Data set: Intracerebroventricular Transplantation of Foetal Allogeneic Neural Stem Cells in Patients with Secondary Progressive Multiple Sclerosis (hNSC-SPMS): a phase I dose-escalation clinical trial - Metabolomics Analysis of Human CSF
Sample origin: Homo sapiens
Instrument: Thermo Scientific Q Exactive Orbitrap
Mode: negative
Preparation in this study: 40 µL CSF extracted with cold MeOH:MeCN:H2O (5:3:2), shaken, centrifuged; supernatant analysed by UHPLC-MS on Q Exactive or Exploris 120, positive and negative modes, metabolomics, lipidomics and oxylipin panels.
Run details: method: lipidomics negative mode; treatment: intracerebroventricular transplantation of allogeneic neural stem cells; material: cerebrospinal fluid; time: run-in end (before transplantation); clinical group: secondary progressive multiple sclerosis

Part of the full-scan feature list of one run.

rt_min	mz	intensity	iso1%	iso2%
0.23	554.828	1.0e5	-	-
0.23	316.987	9.5e4	-	-
0.23	408.860	8.4e4	-	-
0.23	258.904	7.9e4	-	-
0.25	278.830	1.1e5	-	-
0.25	644.593	1.1e5	-	-
0.25	264.898	1.1e5	-	-
0.25	636.721	9.5e4	-	-
0.27	632.642	1.2e5	-	-
0.27	682.813	1.1e5	-	-
0.27	570.690	1.1e5	-	-
0.27	320.884	1.1e5	-	-
0.27	738.690	1.1e5	-	-
0.27	786.862	1.1e5	-	-
0.27	554.718	1.1e5	-	-
0.27	532.955	1.0e5	-	-
0.27	572.113	9.7e4	-	-
0.27	796.732	9.4e4	-	-
0.27	690.602	9.3e4	-	-
0.27	243.062	9.0e4	-	-
0.27	424.986	8.4e4	-	-
0.27	556.999	8.4e4	-	-
0.27	728.904	8.2e4	-	-
0.29	530.759	1.1e5	-	-
0.29	430.970	1.1e5	-	-
0.29	578.764	1.1e5	-	-
0.29	704.777	1.1e5	-	-
0.29	412.844	1.0e5	-	-
0.29	456.769	1.0e5	-	-
0.29	460.849	9.6e4	-	-
0.29	354.912	8.5e4	-	-
0.32	588.942	9.8e4	-	-
0.32	391.072	9.8e4	-	-
0.32	518.918	9.0e4	-	-
0.32	240.965	7.2e4	-	-
0.34	600.921	1.1e5	-	-
0.34	413.053	1.1e5	-	-
0.34	648.985	1.1e5	-	-
0.34	624.883	1.1e5	-	-
0.34	568.978	1.0e5	-	-
0.34	378.956	1.0e5	-	-
0.34	473.075	9.9e4	-	-
0.34	594.976	9.1e4	-	-
0.34	486.892	8.8e4	-	-
0.34	198.892	8.0e4	-	-
0.34	706.968	7.7e4	-	-
0.34	542.879	6.5e4	-	-
0.36	673.029	1.1e5	-	-
0.36	566.923	1.1e5	-	-
0.36	902.925	1.0e5	-	-
0.36	732.900	1.0e5	-	-
0.36	592.939	1.0e5	-	-
0.36	536.934	8.7e4	-	-
0.36	985.010	8.1e4	-	-
0.36	674.942	7.8e4	-	-
0.36	860.997	7.8e4	-	-
0.36	224.934	7.4e4	-	-
0.36	510.936	7.4e4	-	-
0.36	500.952	6.5e4	-	-
0.36	756.945	5.8e4	-	-
0.36	688.919	5.7e4	-	-
0.38	762.961	1.1e5	-	-
0.38	754.977	1.1e5	-	-
0.38	724.985	1.0e5	-	-
0.38	738.918	8.9e4	-	-
0.38	820.922	8.7e4	-	-
0.38	926.968	8.2e4	-	-
0.38	524.996	7.9e4	-	-
0.38	413.004	7.7e4	-	-
0.38	731.013	7.3e4	-	-
0.38	262.929	6.9e4	-	-
0.38	844.965	6.7e4	-	-
0.38	428.932	5.9e4	-	-
0.38	372.927	5.9e4	-	-
0.38	712.963	5.2e4	-	-
0.40	560.978	1.1e5	-	-
0.40	508.965	1.1e5	-	-
0.40	331.000	1.0e5	-	-
0.40	426.961	9.9e4	-	-
0.40	598.955	9.6e4	-	-
0.40	642.981	9.4e4	-	-
0.40	478.975	9.2e4	-	-
0.40	204.970	7.6e4	-	-
0.40	516.952	7.5e4	-	-
0.40	600.971	4.7e4	-	-
0.41	314.969	8.3e4	-	-
0.41	227.101	6.6e4	-	-
0.41	352.946	5.0e4	-	-
0.41	194.093	4.3e4	-	-
0.41	220.109	4.3e4	-	-
0.41	162.066	4.0e4	-	-
0.41	249.023	3.9e4	-	-
0.41	282.958	3.2e4	-	-
0.41	290.924	2.6e4	-	-
0.41	202.098	5.2e4	-	-
0.41	217.109	4.6e4	-	-
0.41	210.124	4.3e4	-	-
0.41	205.109	4.1e4	-	-
0.41	552.999	3.4e4	-	-
0.41	263.095	3.3e4	-	-
